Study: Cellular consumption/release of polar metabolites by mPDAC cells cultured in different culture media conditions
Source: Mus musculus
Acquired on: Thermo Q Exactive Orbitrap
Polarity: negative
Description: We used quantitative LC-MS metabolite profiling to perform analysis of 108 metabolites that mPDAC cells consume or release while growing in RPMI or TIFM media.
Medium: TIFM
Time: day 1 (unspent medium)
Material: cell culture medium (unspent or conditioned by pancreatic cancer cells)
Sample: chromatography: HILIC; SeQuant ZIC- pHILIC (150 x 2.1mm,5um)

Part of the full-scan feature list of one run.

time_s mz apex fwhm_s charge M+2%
638 206.222 3.2e4 15 - -
638 115.972 2.7e4 7 - -
638 309.008 2.6e4 9 - -
638 121.021 2.4e4 9 - -
638 121.041 2.2e4 8 - -
638 128.193 2.1e4 11 - -
638 144.137 2.0e4 24 - -
639 91.051 2.0e5 14 - -
639 158.027 1.8e5 13 1 -
639 154.013 1.4e5 12 - -
639 273.097 1.4e5 9 - -
639 136.059 8.4e4 12 - -
639 159.470 7.3e4 13 - -
639 198.020 4.9e4 12 - -
639 423.941 3.9e4 19 - -
639 307.995 3.8e4 20 - -
639 75.037 3.8e4 8 - -
639 753.648 3.7e4 7 - -
639 446.086 2.9e4 6 - -
639 242.963 2.9e4 31 - -
639 313.048 2.8e4 9 - -
639 127.062 2.8e4 20 - -
639 116.036 2.7e4 38 - -
639 148.072 2.4e4 17 - -
639 136.004 2.2e4 11 - -
639 138.027 2.1e4 7 - -
641 553.707 4.1e4 8 - -
641 105.937 3.7e4 25 - -
641 124.003 3.3e4 15 - -
641 220.028 3.0e4 8 - -
641 753.676 3.0e4 12 - -
641 116.961 2.8e4 28 - -
641 158.589 2.2e4 49 - -
641 81.553 1.9e4 18 - -
642 311.011 8.7e4 15 - -
642 123.038 6.1e4 12 - -
642 306.997 5.0e4 12 - -
642 662.412 2.5e4 5 - -
642 92.632 2.4e4 13 - -
642 87.592 2.0e4 15 - -
643 78.959 9.4e4 8 - -
643 383.976 7.8e4 18 - -
643 353.152 7.2e4 15 - -
643 132.049 4.6e4 15 - -
643 117.058 3.7e4 14 - -
643 197.042 2.2e4 12 - -
644 112.041 9.8e4 18 - -
644 196.040 5.4e4 17 - -
644 369.064 2.8e4 5 - -
644 160.951 2.8e4 7 - -
644 115.975 2.5e4 5 - -
644 206.047 2.0e4 11 - -
644 74.215 2.0e4 13 - -
645 173.039 2.7e5 12 - -
645 74.025 1.5e5 15 - -
645 157.016 1.0e5 21 - -
645 181.037 6.0e4 7 - -
645 128.046 5.7e4 8 - -
645 166.016 5.7e4 12 - -
645 129.015 5.5e4 11 - -
645 129.016 5.3e4 7 - -
645 274.107 4.9e4 18 - -
645 302.987 3.9e4 13 - -
645 188.431 2.6e4 7 - -
646 190.020 1.6e5 17 - -
646 157.052 3.6e4 17 - -
646 362.999 3.5e4 13 - -
646 865.164 3.1e4 12 - -
646 272.005 2.2e4 13 - -
646 271.340 2.1e4 8 - -
648 118.042 2.4e5 15 - -
648 192.020 1.3e5 11 - -
648 232.012 1.2e5 12 - -
648 285.021 6.6e4 12 - -
648 421.067 5.2e4 11 - -
648 307.102 4.6e4 11 - -
648 423.972 4.5e4 7 - -
648 136.059 3.1e4 7 - -
648 179.040 3.0e4 11 - -
648 167.059 3.0e4 25 - -
648 865.189 2.6e4 25 - -
648 159.413 2.5e4 13 - -
648 443.050 2.4e4 7 - -
648 129.034 2.3e4 5 - -
648 273.104 2.2e4 11 - -
648 281.140 2.0e4 12 - -
649 87.009 2.3e5 12 - -
649 328.984 2.0e5 11 - -
649 78.960 1.5e5 8 - -
649 183.051 1.4e5 12 - -
649 120.982 4.6e4 8 - -
649 288.008 2.2e4 9 - -
650 606.079 2.5e5 13 1 -
650 623.138 1.3e5 12 - -
650 99.010 1.2e5 12 - -
650 147.025 1.2e5 8 - -
650 355.013 1.1e5 12 - -
650 117.016 1.0e5 9 - -
650 295.070 7.2e4 11 - -
650 313.131 5.8e4 13 - -
